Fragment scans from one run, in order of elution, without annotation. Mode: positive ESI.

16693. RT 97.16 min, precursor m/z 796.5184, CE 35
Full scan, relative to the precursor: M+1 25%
{324.3570, 34}
{398.0458, 15}
{454.2720, 23}
{455.7167, 16}
{469.3305, 22}
{485.5461, 20}
{489.7766, 29}
{498.3416, 18}
{506.0175, 16}
{517.4982, 27}
{519.6929, 19}
{567.5776, 16}
{577.5562, 27}
{585.7355, 16}
{587.5972, 25}
{613.6344, 92}
{631.6299, 30}
{634.3823, 22}
{654.8527, 16}
{657.1710, 15}
{662.7332, 17}
{684.5823, 41}
{689.7654, 26}
{693.5434, 24}
{707.3084, 15}
{709.8024, 21}
{729.3919, 24}
{734.2312, 26}
{735.6652, 17}
{739.4318, 16}
{750.4701, 20}
{752.3340, 22}
{768.3990, 18}
{777.5450, 100}
{778.2564, 61}
{779.1717, 46}

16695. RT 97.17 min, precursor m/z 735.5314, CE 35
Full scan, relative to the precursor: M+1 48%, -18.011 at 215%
{367.2213, 8}
{407.2183, 7}
{425.1533, 6}
{435.5033, 7}
{455.1074, 13}
{456.2845, 19}
{475.4854, 9}
{477.4199, 7}
{479.2721, 7}
{497.3834, 6}
{519.4471, 8}
{520.5082, 6}
{521.3941, 32}
{527.7350, 14}
{541.2937, 9}
{545.3383, 10}
{549.3776, 13}
{562.7521, 7}
{563.6601, 7}
{579.4896, 16}
{600.3781, 10}
{601.5471, 15}
{604.4908, 6}
{633.5803, 10}
{649.5429, 6}
{675.1085, 18}
{675.8405, 12}
{676.9366, 16}
{677.6320, 7}
{689.5871, 11}
{699.7362, 6}
{703.4152, 8}
{716.4496, 17}
{717.4924, 100}
{718.5001, 11}
{735.5361, 9}

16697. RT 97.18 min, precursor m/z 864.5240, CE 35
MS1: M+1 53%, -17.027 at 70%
{375.0120, 12}
{390.1512, 13}
{443.2794, 18}
{519.2835, 24}
{549.0707, 16}
{551.3026, 17}
{583.1514, 20}
{593.3816, 12}
{596.6634, 13}
{599.6592, 11}
{637.8631, 15}
{654.2783, 13}
{661.5103, 11}
{665.5825, 11}
{679.4407, 19}
{683.1404, 21}
{700.7560, 17}
{702.8796, 13}
{716.6047, 14}
{729.6248, 19}
{730.5477, 26}
{732.0366, 15}
{743.2346, 17}
{763.7341, 14}
{775.5375, 22}
{779.8034, 18}
{798.1616, 13}
{803.9922, 11}
{811.4753, 14}
{815.0080, 13}
{817.7242, 14}
{828.3680, 38}
{829.5451, 13}
{845.5214, 35}
{846.8720, 100}
{847.6796, 36}

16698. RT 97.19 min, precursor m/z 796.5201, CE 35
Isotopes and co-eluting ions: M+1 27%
{321.1752, 12}
{363.2304, 28}
{364.0561, 12}
{393.2253, 11}
{470.4755, 10}
{493.4692, 12}
{496.0395, 40}
{496.6824, 14}
{508.2275, 13}
{512.4872, 15}
{517.4254, 12}
{549.6166, 12}
{550.2512, 21}
{551.5766, 13}
{555.9677, 24}
{561.4056, 12}
{603.5805, 13}
{614.5628, 10}
{623.5972, 10}
{640.9313, 29}
{652.6774, 11}
{681.0770, 15}
{682.5678, 10}
{683.6281, 11}
{710.3975, 13}
{711.7214, 13}
{720.5640, 10}
{734.5464, 59}
{735.6628, 18}
{736.4758, 22}
{750.3581, 29}
{751.9466, 11}
{752.8163, 17}
{760.9038, 31}
{777.5722, 54}
{778.6697, 100}

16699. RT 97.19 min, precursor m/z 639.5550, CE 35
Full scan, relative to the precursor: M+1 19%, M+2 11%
{219.1198, 3}
{249.2585, 3}
{327.3967, 3}
{369.4545, 4}
{371.3850, 11}
{373.2773, 4}
{386.3995, 4}
{387.3302, 17}
{389.2611, 52}
{405.2043, 4}
{407.1659, 23}
{509.5627, 3}
{551.4442, 5}
{552.3712, 4}
{553.4964, 8}
{561.3940, 4}
{563.3908, 8}
{578.2691, 4}
{579.3558, 69}
{580.3664, 17}
{581.4724, 10}
{582.3273, 4}
{593.5020, 5}
{595.4716, 6}
{596.4216, 3}
{597.3831, 8}
{603.2336, 5}
{607.3631, 10}
{608.4871, 3}
{610.6592, 10}
{611.5403, 16}
{620.7640, 21}
{621.5080, 100}
{622.3917, 13}
{624.4112, 18}
{625.3784, 7}

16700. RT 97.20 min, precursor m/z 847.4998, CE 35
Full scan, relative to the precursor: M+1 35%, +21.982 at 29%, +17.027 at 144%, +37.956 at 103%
{309.6758, 23}
{491.4377, 59}
{496.5351, 29}
{515.2393, 34}
{517.4648, 65}
{519.2811, 37}
{533.1091, 24}
{537.4362, 33}
{545.7008, 34}
{549.5294, 28}
{551.3564, 29}
{553.4283, 35}
{593.6680, 48}
{611.0549, 45}
{631.6868, 49}
{651.7710, 23}
{653.3471, 23}
{662.2166, 26}
{675.3929, 43}
{705.6161, 31}
{715.6702, 23}
{731.5660, 29}
{744.5954, 35}
{745.9069, 40}
{753.6473, 27}
{758.8188, 29}
{773.3655, 26}
{787.5880, 100}
{789.5563, 51}
{800.6401, 72}
{801.6243, 54}
{802.4804, 51}
{817.6469, 41}
{828.3028, 61}
{829.0997, 55}
{829.7614, 81}

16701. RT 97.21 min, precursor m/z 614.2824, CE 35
{191.0831, 9}
{192.1959, 7}
{207.0507, 7}
{221.0870, 8}
{235.1414, 8}
{265.1699, 10}
{307.0932, 13}
{309.2936, 8}
{327.2139, 11}
{363.0364, 9}
{383.2885, 8}
{411.1741, 11}
{415.2836, 13}
{429.3735, 8}
{441.3751, 11}
{453.5533, 8}
{498.3840, 19}
{513.7276, 9}
{521.5808, 10}
{522.3741, 11}
{526.8266, 14}
{527.5611, 13}
{539.2568, 7}
{550.3947, 7}
{553.5339, 8}
{554.4244, 10}
{567.4760, 11}
{568.4211, 55}
{570.3996, 10}
{571.6932, 9}
{572.4929, 14}
{580.5800, 6}
{585.8781, 10}
{595.4448, 100}
{596.6171, 61}
{597.3944, 53}

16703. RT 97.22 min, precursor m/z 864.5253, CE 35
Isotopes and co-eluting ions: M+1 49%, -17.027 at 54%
{352.7060, 9}
{360.1798, 8}
{382.4538, 8}
{428.7115, 7}
{510.3328, 13}
{520.4165, 11}
{521.5173, 6}
{553.6163, 12}
{565.2979, 9}
{581.7380, 6}
{593.3151, 5}
{619.3895, 5}
{632.5812, 8}
{643.5551, 7}
{644.6425, 6}
{649.1964, 7}
{653.4621, 6}
{679.3173, 11}
{682.7067, 6}
{683.5217, 8}
{700.9431, 6}
{716.3342, 6}
{723.0048, 9}
{736.7368, 7}
{743.1428, 24}
{755.3284, 5}
{763.9547, 9}
{789.7139, 11}
{803.7414, 5}
{805.5366, 12}
{806.7264, 7}
{817.2406, 8}
{820.5622, 7}
{845.5616, 32}
{846.4930, 32}
{847.2481, 100}

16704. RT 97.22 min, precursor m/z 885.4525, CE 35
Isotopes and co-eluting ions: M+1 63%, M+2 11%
{341.2298, 5}
{367.2623, 6}
{423.4055, 4}
{432.4122, 4}
{478.0969, 3}
{552.1820, 4}
{557.4724, 23}
{573.7355, 5}
{574.6630, 3}
{575.7092, 3}
{589.5342, 5}
{591.2371, 4}
{604.4645, 3}
{625.3740, 5}
{639.7798, 5}
{698.8591, 3}
{699.5961, 6}
{701.2901, 4}
{702.6556, 8}
{716.2657, 8}
{721.0001, 12}
{721.6141, 100}
{722.6068, 3}
{751.4941, 4}
{758.4371, 5}
{759.6039, 4}
{772.3226, 4}
{776.0346, 4}
{781.4438, 4}
{784.8223, 6}
{785.4262, 3}
{812.5417, 3}
{839.7729, 7}
{841.6907, 8}
{866.5141, 14}
{867.5208, 24}

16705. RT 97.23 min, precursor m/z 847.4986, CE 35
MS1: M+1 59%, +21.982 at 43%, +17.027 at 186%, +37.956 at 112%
{327.1626, 12}
{462.3048, 10}
{520.1922, 20}
{537.4429, 20}
{538.3702, 22}
{553.5662, 23}
{558.5362, 12}
{565.5250, 15}
{569.2921, 15}
{585.2645, 10}
{591.1790, 27}
{621.8109, 10}
{633.4724, 20}
{648.6100, 21}
{652.8155, 11}
{654.3531, 14}
{663.5196, 25}
{675.7806, 16}
{677.4940, 18}
{683.4631, 36}
{707.3094, 12}
{708.6047, 11}
{715.5473, 10}
{719.4674, 15}
{720.7927, 20}
{743.4714, 32}
{749.5073, 23}
{775.5473, 24}
{787.5638, 16}
{788.5657, 12}
{790.3593, 12}
{800.5285, 19}
{803.7590, 18}
{818.0147, 11}
{828.7082, 100}
{829.7160, 73}

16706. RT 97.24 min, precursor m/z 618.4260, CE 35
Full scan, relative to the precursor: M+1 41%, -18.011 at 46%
{196.9939, 5}
{221.1394, 15}
{223.1309, 7}
{225.1258, 9}
{233.1191, 6}
{247.1132, 5}
{261.2121, 4}
{263.2806, 4}
{269.1017, 4}
{275.1893, 6}
{291.3116, 5}
{311.0838, 5}
{354.3929, 5}
{355.3901, 5}
{363.2715, 5}
{364.2831, 4}
{365.3425, 7}
{375.4550, 5}
{383.4300, 6}
{399.3297, 4}
{409.3622, 4}
{413.4764, 5}
{431.4745, 16}
{447.4034, 5}
{499.3933, 7}
{517.0866, 5}
{525.4213, 11}
{557.4929, 5}
{558.5718, 5}
{559.5491, 6}
{561.5036, 93}
{571.9125, 4}
{581.3867, 16}
{582.4391, 15}
{599.4897, 100}
{600.4839, 34}

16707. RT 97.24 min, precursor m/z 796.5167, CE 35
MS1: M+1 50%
{226.1300, 13}
{341.6512, 14}
{395.4008, 20}
{412.3582, 19}
{468.4707, 52}
{473.3015, 14}
{490.2733, 16}
{498.2502, 19}
{519.4293, 23}
{531.6722, 16}
{550.3743, 27}
{582.8867, 14}
{597.3259, 17}
{608.8790, 27}
{612.2972, 17}
{616.1860, 26}
{624.3996, 18}
{625.2083, 31}
{643.1548, 15}
{652.4044, 16}
{653.2172, 25}
{667.7390, 14}
{690.0586, 34}
{708.7328, 24}
{712.2521, 15}
{724.1504, 13}
{729.5866, 14}
{734.0654, 55}
{734.7254, 35}
{735.9053, 15}
{737.0746, 17}
{750.2668, 22}
{765.4883, 34}
{778.0877, 25}
{778.6885, 100}
{779.5411, 14}

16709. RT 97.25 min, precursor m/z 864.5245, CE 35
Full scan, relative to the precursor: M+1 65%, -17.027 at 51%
{407.0990, 8}
{477.4337, 8}
{499.3368, 10}
{501.4691, 13}
{502.7348, 14}
{519.3059, 14}
{531.5629, 9}
{562.9274, 10}
{567.5425, 9}
{594.8124, 10}
{602.3221, 9}
{629.4825, 9}
{635.3070, 12}
{661.6215, 10}
{676.6030, 17}
{679.2958, 10}
{683.1837, 10}
{701.9103, 13}
{729.3828, 13}
{730.5243, 9}
{740.4902, 8}
{743.4505, 9}
{745.5450, 9}
{749.2029, 11}
{761.6735, 11}
{778.9669, 11}
{803.6619, 13}
{804.7747, 10}
{818.6555, 9}
{819.6654, 13}
{829.8320, 10}
{831.2735, 11}
{836.3586, 13}
{845.5533, 56}
{846.5457, 62}
{847.3675, 100}

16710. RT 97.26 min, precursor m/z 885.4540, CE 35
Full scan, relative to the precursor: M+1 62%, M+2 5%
{500.3029, 2}
{557.4992, 11}
{569.1883, 3}
{572.3994, 2}
{573.4301, 2}
{592.4659, 3}
{607.2748, 3}
{623.2905, 2}
{643.1413, 4}
{644.7421, 4}
{648.6225, 2}
{659.3556, 3}
{681.1282, 2}
{715.9182, 2}
{717.6385, 3}
{721.4123, 100}
{722.3810, 3}
{724.5842, 3}
{727.4911, 4}
{741.6486, 3}
{743.5393, 2}
{755.5925, 4}
{756.4679, 3}
{759.4910, 3}
{780.7601, 3}
{785.5214, 3}
{801.6381, 3}
{810.6766, 3}
{811.3907, 3}
{825.7571, 3}
{839.5700, 3}
{841.6064, 8}
{848.6606, 4}
{853.3804, 4}
{866.6509, 13}
{867.6438, 19}

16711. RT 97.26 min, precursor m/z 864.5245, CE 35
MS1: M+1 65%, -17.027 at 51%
{308.9844, 6}
{352.8225, 3}
{367.3448, 4}
{482.9538, 5}
{505.3149, 4}
{519.2869, 6}
{560.8488, 3}
{571.8262, 3}
{575.3710, 4}
{591.5990, 6}
{656.8216, 6}
{663.8277, 4}
{665.2965, 13}
{679.2536, 9}
{683.3477, 30}
{689.6408, 4}
{691.3242, 4}
{695.6461, 4}
{698.4410, 3}
{723.6642, 3}
{724.4542, 3}
{730.3958, 5}
{742.0412, 3}
{743.3848, 10}
{744.2993, 5}
{757.5018, 3}
{795.6141, 9}
{801.7241, 5}
{811.4286, 7}
{819.4316, 4}
{829.2800, 7}
{830.3093, 7}
{837.5292, 5}
{846.6472, 16}
{847.3558, 100}
{848.3942, 12}

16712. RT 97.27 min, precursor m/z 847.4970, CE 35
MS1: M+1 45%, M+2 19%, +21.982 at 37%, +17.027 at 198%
{300.3258, 16}
{337.1496, 20}
{474.7086, 15}
{519.3030, 24}
{525.6986, 18}
{535.2338, 28}
{541.0131, 13}
{547.6722, 13}
{555.2103, 14}
{568.7087, 17}
{573.3358, 18}
{575.5614, 30}
{577.2331, 13}
{581.4893, 24}
{602.0602, 14}
{629.4811, 16}
{632.3840, 16}
{646.2734, 16}
{655.7211, 21}
{665.0712, 14}
{667.3509, 29}
{681.4833, 16}
{720.4093, 18}
{742.8336, 14}
{743.4806, 16}
{773.8249, 14}
{785.1119, 14}
{789.6985, 34}
{791.5676, 14}
{800.4461, 15}
{801.4948, 47}
{802.7103, 34}
{814.8437, 16}
{815.5267, 22}
{828.1360, 30}
{829.2300, 100}

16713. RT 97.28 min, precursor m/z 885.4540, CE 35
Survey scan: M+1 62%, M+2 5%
{421.6765, 2}
{472.9617, 2}
{489.3442, 2}
{550.5588, 2}
{557.5859, 10}
{573.4292, 2}
{603.3940, 3}
{610.9401, 2}
{619.4210, 3}
{659.6114, 2}
{684.6868, 5}
{687.8459, 2}
{697.2088, 2}
{711.7314, 2}
{715.6832, 3}
{721.4440, 100}
{722.4496, 29}
{752.4677, 2}
{755.3532, 4}
{774.0375, 3}
{774.7034, 2}
{786.0453, 2}
{799.4337, 2}
{825.9194, 5}
{827.2316, 3}
{828.6518, 1}
{839.4731, 3}
{840.5699, 2}
{841.6686, 6}
{842.4321, 2}
{849.7950, 2}
{857.6408, 2}
{866.3217, 2}
{867.5366, 15}
{868.5876, 7}
{869.5467, 2}

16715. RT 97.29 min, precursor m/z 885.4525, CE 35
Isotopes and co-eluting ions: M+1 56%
{341.3497, 2}
{515.4252, 2}
{547.4034, 2}
{557.4651, 10}
{561.5685, 2}
{574.7137, 2}
{575.5459, 4}
{580.4416, 2}
{622.6100, 2}
{673.3558, 2}
{675.8144, 3}
{685.4268, 2}
{691.5068, 3}
{703.5747, 2}
{709.5379, 2}
{712.9272, 2}
{721.5158, 100}
{729.3417, 3}
{733.1202, 2}
{744.8499, 2}
{751.3934, 2}
{757.5795, 3}
{759.6265, 2}
{770.7137, 2}
{772.8818, 4}
{784.5367, 2}
{797.0364, 3}
{801.3076, 2}
{818.8249, 3}
{822.7146, 2}
{827.3655, 2}
{838.9020, 4}
{840.4383, 2}
{848.5804, 3}
{866.7314, 9}
{867.6950, 7}

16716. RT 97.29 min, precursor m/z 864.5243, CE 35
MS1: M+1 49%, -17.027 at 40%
{309.3019, 3}
{353.1317, 3}
{485.1373, 4}
{495.7732, 4}
{501.5438, 8}
{509.2917, 4}
{518.4229, 3}
{519.3446, 7}
{537.4919, 3}
{553.6000, 4}
{599.4186, 3}
{602.6894, 3}
{609.1109, 6}
{617.2416, 4}
{639.4687, 5}
{665.2984, 14}
{679.3583, 7}
{680.3970, 8}
{682.7609, 11}
{683.4229, 18}
{700.4516, 4}
{701.6600, 3}
{717.5241, 3}
{731.5622, 3}
{741.4426, 3}
{743.4651, 18}
{748.4239, 3}
{749.8921, 3}
{777.6686, 3}
{791.1600, 8}
{803.3644, 8}
{807.6731, 4}
{829.2642, 8}
{846.7054, 44}
{847.3511, 100}
{848.3647, 23}

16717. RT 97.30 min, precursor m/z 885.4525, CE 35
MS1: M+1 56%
{390.9016, 2}
{405.3535, 2}
{505.4855, 2}
{546.4869, 2}
{553.6517, 2}
{557.4404, 13}
{558.5159, 4}
{559.4901, 2}
{576.5831, 3}
{603.4496, 3}
{616.5250, 2}
{629.4998, 2}
{639.5582, 3}
{648.7913, 2}
{669.2023, 2}
{713.5645, 2}
{721.4800, 100}
{722.5545, 42}
{728.0657, 2}
{729.8126, 2}
{737.7432, 1}
{751.6306, 1}
{757.8456, 2}
{759.6493, 4}
{773.8624, 5}
{782.0004, 4}
{785.4981, 2}
{801.5311, 1}
{814.7623, 2}
{825.9625, 2}
{841.7943, 4}
{843.3037, 2}
{849.9537, 2}
{867.5497, 15}
{868.4563, 7}
{882.8548, 3}

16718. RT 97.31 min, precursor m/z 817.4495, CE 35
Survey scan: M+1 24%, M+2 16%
{321.3787, 56}
{347.1878, 36}
{491.4692, 52}
{492.5417, 36}
{493.4517, 46}
{507.3392, 100}
{515.7415, 22}
{520.3558, 40}
{521.8815, 22}
{523.3755, 37}
{524.6878, 24}
{525.5516, 27}
{535.3342, 40}
{536.9294, 19}
{537.5543, 24}
{538.2432, 45}
{539.2676, 62}
{555.3472, 22}
{565.4710, 42}
{566.4605, 41}
{567.3644, 52}
{636.5627, 19}
{654.6011, 29}
{670.2672, 19}
{680.2059, 20}
{691.0820, 29}
{703.6500, 20}
{715.4366, 32}
{718.7977, 28}
{731.3932, 94}
{747.5500, 30}
{759.5891, 21}
{773.5380, 20}
{781.1319, 26}
{798.6136, 74}
{799.7594, 62}

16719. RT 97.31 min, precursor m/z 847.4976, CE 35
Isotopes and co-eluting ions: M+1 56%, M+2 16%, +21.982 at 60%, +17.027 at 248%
{409.9566, 25}
{479.0667, 17}
{484.8809, 27}
{501.5915, 50}
{518.3243, 21}
{519.3233, 17}
{543.6331, 23}
{551.4197, 23}
{561.5743, 19}
{567.4505, 34}
{584.5858, 18}
{635.4732, 20}
{655.2155, 16}
{665.3196, 54}
{675.6789, 19}
{677.8478, 38}
{683.1794, 98}
{683.8599, 31}
{702.0176, 27}
{705.3558, 23}
{713.6004, 25}
{719.3787, 31}
{731.3491, 21}
{733.7280, 29}
{772.3336, 27}
{787.8615, 38}
{788.5176, 30}
{789.7494, 34}
{801.8731, 17}
{802.9442, 23}
{812.7749, 20}
{815.5910, 16}
{816.6492, 39}
{829.5547, 76}
{830.4727, 78}
{831.4558, 100}

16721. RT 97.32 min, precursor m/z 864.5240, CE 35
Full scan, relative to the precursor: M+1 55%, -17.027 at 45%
{311.0853, 1}
{329.3420, 4}
{379.0592, 1}
{441.2169, 2}
{477.3107, 2}
{483.5261, 2}
{501.6971, 4}
{535.5164, 2}
{555.6254, 2}
{579.6771, 2}
{591.7639, 2}
{604.6705, 2}
{610.6986, 2}
{612.4664, 2}
{615.4557, 3}
{639.2276, 2}
{640.1446, 3}
{663.6058, 2}
{665.4005, 5}
{679.2213, 4}
{683.1298, 19}
{692.6531, 2}
{731.2812, 2}
{743.3642, 8}
{744.2683, 2}
{753.3762, 2}
{759.4845, 2}
{765.6155, 2}
{777.0052, 2}
{790.5300, 2}
{803.6597, 3}
{819.7217, 2}
{829.2362, 2}
{829.9477, 2}
{847.1984, 100}
{848.3921, 8}

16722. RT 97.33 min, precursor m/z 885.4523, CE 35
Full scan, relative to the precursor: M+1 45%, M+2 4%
{261.1712, 1}
{333.2676, 1}
{401.1742, 3}
{405.3908, 2}
{428.3615, 1}
{435.2719, 2}
{486.2935, 2}
{557.4516, 8}
{558.6008, 2}
{572.3114, 2}
{603.5361, 1}
{607.3836, 2}
{615.6208, 2}
{623.0082, 3}
{632.3534, 2}
{634.9501, 1}
{653.5552, 1}
{663.0767, 3}
{697.5204, 2}
{713.5851, 3}
{715.4244, 2}
{721.4177, 100}
{722.4858, 34}
{728.6116, 3}
{736.7844, 2}
{752.6013, 2}
{755.6512, 1}
{771.3624, 3}
{773.9871, 3}
{781.6853, 3}
{788.6634, 1}
{798.5734, 3}
{826.0976, 1}
{839.6662, 3}
{867.4703, 13}
{868.6569, 5}

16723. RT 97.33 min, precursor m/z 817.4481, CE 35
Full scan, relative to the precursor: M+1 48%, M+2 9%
{287.0929, 22}
{313.1037, 19}
{321.3844, 22}
{347.3114, 32}
{349.3406, 20}
{491.3872, 50}
{493.3050, 78}
{505.4769, 29}
{507.3737, 100}
{519.5245, 46}
{520.2551, 16}
{523.2993, 31}
{527.7203, 27}
{535.4087, 16}
{537.4127, 20}
{538.5882, 21}
{539.3469, 88}
{561.3636, 22}
{565.4634, 58}
{567.1909, 96}
{654.6441, 31}
{689.5112, 18}
{693.5401, 26}
{713.5048, 27}
{718.5259, 16}
{729.5837, 16}
{730.4288, 17}
{731.3881, 65}
{745.7517, 18}
{746.9683, 17}
{760.4896, 20}
{771.6573, 59}
{781.7264, 28}
{785.4081, 21}
{798.6645, 83}
{799.6684, 89}

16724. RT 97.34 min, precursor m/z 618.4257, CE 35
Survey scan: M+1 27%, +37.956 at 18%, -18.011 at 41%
{181.0811, 5}
{207.1756, 6}
{221.1204, 14}
{225.0878, 9}
{233.2652, 7}
{247.2881, 6}
{285.2169, 5}
{287.1796, 9}
{299.2826, 5}
{327.3587, 5}
{360.2756, 5}
{367.3924, 4}
{373.2601, 5}
{375.2444, 5}
{377.2842, 9}
{383.1857, 6}
{392.3939, 5}
{393.2540, 7}
{394.3268, 4}
{413.3428, 6}
{423.3754, 5}
{431.4230, 7}
{432.5195, 4}
{441.2703, 4}
{490.5306, 6}
{525.6207, 16}
{545.5936, 6}
{557.4178, 6}
{558.4206, 4}
{559.5308, 9}
{561.5402, 100}
{581.4489, 28}
{582.4977, 17}
{583.3647, 4}
{599.5057, 100}
{600.4993, 51}

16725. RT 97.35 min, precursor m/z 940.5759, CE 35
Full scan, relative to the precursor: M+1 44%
{287.0291, 20}
{511.8376, 17}
{532.3687, 24}
{569.5657, 13}
{621.4526, 15}
{635.5283, 14}
{637.7997, 20}
{639.4785, 21}
{641.0215, 15}
{643.6880, 14}
{679.4983, 15}
{695.8150, 14}
{699.8638, 34}
{711.8021, 23}
{731.5878, 19}
{735.6169, 13}
{742.5681, 13}
{747.4724, 16}
{749.9119, 31}
{765.7853, 18}
{768.6611, 18}
{783.7311, 18}
{786.3868, 14}
{810.0210, 17}
{813.4761, 30}
{839.6791, 14}
{878.5316, 16}
{879.5349, 44}
{882.0002, 25}
{893.8521, 24}
{897.4130, 14}
{903.7902, 42}
{904.8286, 22}
{918.9163, 26}
{921.5852, 66}
{922.6224, 100}

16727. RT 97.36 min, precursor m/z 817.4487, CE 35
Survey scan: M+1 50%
{301.0280, 13}
{321.2237, 17}
{327.2266, 17}
{347.2283, 28}
{349.2180, 15}
{491.5148, 29}
{492.4682, 20}
{493.4347, 51}
{507.3152, 100}
{519.5755, 31}
{523.3926, 26}
{535.5320, 15}
{537.5004, 14}
{538.7473, 14}
{539.5016, 27}
{551.3921, 18}
{565.3711, 31}
{567.3325, 45}
{674.8169, 14}
{683.4733, 19}
{693.3953, 25}
{695.5731, 19}
{716.6379, 13}
{730.4477, 21}
{731.6214, 19}
{733.3497, 15}
{747.6943, 18}
{756.7077, 12}
{758.5323, 14}
{767.2641, 13}
{770.3863, 28}
{772.4518, 14}
{788.3030, 16}
{789.8553, 16}
{798.6379, 85}
{799.6657, 50}

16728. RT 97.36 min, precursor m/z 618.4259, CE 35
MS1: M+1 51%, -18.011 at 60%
{180.9902, 5}
{193.1680, 5}
{207.2033, 5}
{209.0242, 4}
{211.0973, 6}
{221.1272, 13}
{233.2589, 8}
{235.2055, 5}
{287.2351, 7}
{301.0159, 5}
{324.8888, 5}
{335.3472, 5}
{364.4274, 4}
{365.3655, 7}
{375.3005, 5}
{377.3551, 6}
{389.3393, 9}
{391.4232, 8}
{429.4872, 4}
{431.3918, 13}
{519.9364, 5}
{525.4564, 15}
{526.5164, 5}
{544.6142, 6}
{557.5403, 7}
{559.4415, 16}
{560.6830, 5}
{561.5879, 72}
{563.2623, 5}
{564.4869, 5}
{571.6113, 4}
{576.4211, 5}
{581.4410, 26}
{582.5086, 17}
{599.4409, 100}
{600.3959, 55}

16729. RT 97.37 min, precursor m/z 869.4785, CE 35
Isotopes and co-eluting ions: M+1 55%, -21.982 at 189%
{541.4570, 16}
{705.5363, 100}
{706.5174, 2}
{734.5995, 1}
{850.6696, 1}
{851.6277, 2}

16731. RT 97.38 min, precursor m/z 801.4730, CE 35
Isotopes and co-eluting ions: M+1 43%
{333.3288, 5}
{453.3511, 3}
{491.3663, 100}
{492.3787, 2}
{493.3878, 2}
{519.5060, 2}
{523.3972, 4}
{551.3838, 34}
{636.5870, 6}
{637.5565, 1}
{639.5903, 2}
{663.4259, 1}
{677.3766, 2}
{689.5350, 4}
{703.6063, 8}
{715.6151, 4}
{729.4244, 1}
{744.7013, 1}
{782.7507, 2}
{783.6005, 2}

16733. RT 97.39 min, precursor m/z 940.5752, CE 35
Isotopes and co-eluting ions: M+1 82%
{431.2302, 20}
{438.1201, 18}
{507.3937, 21}
{537.4592, 16}
{540.3459, 15}
{565.8591, 15}
{571.9069, 23}
{573.4573, 16}
{588.2519, 18}
{595.6252, 30}
{607.5666, 15}
{609.2987, 38}
{646.2905, 17}
{683.5538, 18}
{687.4283, 19}
{707.4941, 16}
{734.0159, 31}
{745.8651, 22}
{756.8141, 27}
{776.5228, 58}
{783.3990, 15}
{793.6290, 25}
{813.4229, 21}
{825.7772, 34}
{834.4325, 20}
{838.9339, 22}
{840.6682, 19}
{849.6141, 20}
{879.7145, 35}
{881.9565, 23}
{892.7720, 17}
{893.8117, 19}
{904.7377, 23}
{911.9183, 29}
{921.6807, 100}
{922.5950, 37}

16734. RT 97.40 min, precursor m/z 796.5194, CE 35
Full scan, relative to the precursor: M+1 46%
{375.0425, 7}
{425.2034, 10}
{442.4460, 6}
{450.5013, 6}
{468.4937, 10}
{485.5309, 6}
{491.3234, 12}
{503.2463, 7}
{503.9246, 9}
{505.3582, 10}
{519.6270, 41}
{533.0575, 10}
{558.9564, 7}
{571.7114, 7}
{583.4526, 8}
{609.3569, 8}
{613.4718, 8}
{623.3391, 100}
{625.6181, 13}
{633.6770, 20}
{655.1778, 11}
{665.5860, 9}
{671.7202, 6}
{685.8727, 7}
{704.5767, 14}
{708.0950, 9}
{709.2382, 15}
{734.6181, 20}
{735.5479, 21}
{737.2201, 33}
{751.6208, 9}
{753.2720, 25}
{761.0063, 8}
{761.9224, 8}
{779.1360, 52}
{779.8208, 11}

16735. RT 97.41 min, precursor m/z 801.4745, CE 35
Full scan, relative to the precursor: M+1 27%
{333.2519, 5}
{439.2938, 1}
{453.2823, 3}
{491.3793, 100}
{492.4748, 2}
{519.3233, 2}
{523.4998, 1}
{551.3977, 35}
{621.7056, 2}
{636.6658, 2}
{637.5991, 1}
{639.5005, 2}
{663.6330, 1}
{677.6468, 3}
{689.6544, 3}
{703.5176, 7}
{717.6304, 1}
{729.4019, 2}
{743.6501, 2}
{782.5331, 2}
{783.5339, 4}

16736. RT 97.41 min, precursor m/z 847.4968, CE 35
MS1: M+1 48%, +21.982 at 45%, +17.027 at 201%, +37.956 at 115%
{267.1703, 12}
{270.8751, 13}
{326.8986, 14}
{377.2940, 14}
{429.3530, 11}
{465.3091, 22}
{483.0436, 16}
{501.5410, 17}
{518.9235, 11}
{520.1378, 25}
{535.5710, 27}
{537.4194, 12}
{585.6212, 13}
{593.2690, 15}
{600.5195, 12}
{617.6469, 30}
{623.6395, 11}
{659.7482, 25}
{665.6276, 25}
{684.2714, 51}
{688.6392, 16}
{691.5848, 14}
{700.5695, 14}
{701.5488, 16}
{727.4155, 13}
{745.6833, 31}
{775.6813, 26}
{802.3074, 39}
{803.5228, 30}
{804.4868, 26}
{815.9056, 13}
{817.0122, 13}
{829.6534, 53}
{830.7948, 100}
{831.6157, 11}
{839.3020, 16}

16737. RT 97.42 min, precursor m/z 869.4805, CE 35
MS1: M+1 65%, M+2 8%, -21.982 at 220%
{541.4784, 14}
{705.4963, 100}
{706.3066, 1}
{733.7473, 1}
{734.6261, 1}
{850.5674, 2}
{851.6113, 3}

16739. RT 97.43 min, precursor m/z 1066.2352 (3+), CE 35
{427.0493, 24}
{529.2662, 31}
{531.6852, 22}
{595.7656, 43}
{605.5638, 45}
{607.0981, 52}
{737.4445, 28}
{738.5133, 24}
{739.9421, 75}
{744.4274, 38}
{767.2775, 30}
{785.7648, 22}
{800.5736, 27}
{808.4784, 39}
{848.7291, 28}
{857.3049, 56}
{866.0878, 36}
{869.4579, 92}
{877.8086, 45}
{891.9620, 22}
{893.1165, 84}
{914.7793, 17}
{932.5934, 18}
{941.8959, 37}
{978.0811, 18}
{978.8915, 29}
{991.7275, 32}
{1004.5671, 40}
{1005.2404, 61}
{1006.0237, 39}
{1019.4313, 81}
{1021.7281, 29}
{1030.2656, 100}
{1037.5624, 18}
{1048.0465, 100}
{1581.6854, 35}

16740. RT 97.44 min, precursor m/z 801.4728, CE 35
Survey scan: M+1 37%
{333.2587, 8}
{453.3560, 2}
{491.4112, 100}
{492.3174, 2}
{493.3590, 1}
{506.3822, 1}
{523.4229, 2}
{551.3751, 31}
{635.7379, 2}
{636.5945, 3}
{639.6111, 3}
{677.4716, 3}
{689.6039, 5}
{703.6191, 5}
{719.3177, 1}
{729.4696, 2}
{743.6769, 2}
{755.3361, 1}
{757.7051, 1}
{782.8985, 2}
{783.5452, 3}

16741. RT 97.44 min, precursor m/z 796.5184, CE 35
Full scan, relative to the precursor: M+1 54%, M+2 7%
{260.9235, 12}
{301.0812, 17}
{351.2769, 17}
{441.0942, 12}
{445.3964, 18}
{467.0200, 16}
{467.6803, 12}
{485.5320, 14}
{491.3015, 22}
{498.9830, 15}
{509.0292, 12}
{519.4682, 67}
{542.5649, 14}
{569.4812, 12}
{571.5377, 13}
{585.3490, 45}
{599.2403, 12}
{612.0903, 19}
{617.5645, 17}
{623.4455, 100}
{633.6129, 24}
{663.2620, 18}
{697.4459, 30}
{708.9940, 19}
{709.9327, 12}
{711.6612, 12}
{735.3237, 54}
{736.2501, 16}
{737.4630, 24}
{749.7092, 21}
{750.8461, 23}
{753.7997, 34}
{761.8310, 21}
{778.6393, 47}
{779.5768, 83}
{780.2579, 17}

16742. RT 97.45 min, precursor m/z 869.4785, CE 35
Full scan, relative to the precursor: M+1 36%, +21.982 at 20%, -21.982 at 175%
{419.3518, 1}
{541.5256, 15}
{705.5624, 100}
{706.2801, 2}
{734.5455, 1}
{815.4114, 1}
{850.4211, 2}
{851.5323, 2}

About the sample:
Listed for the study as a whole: Petroselinum crispum, blank sample
Mass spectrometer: LTQ-FT (Thermo Fisher Scientific)
Sample: organism: Petroselinum crispum; treatment: cultivation shelf grown; tissue: shoot; cultivar: Paramount
Dataset: LC-MS analysis of parsley
Repository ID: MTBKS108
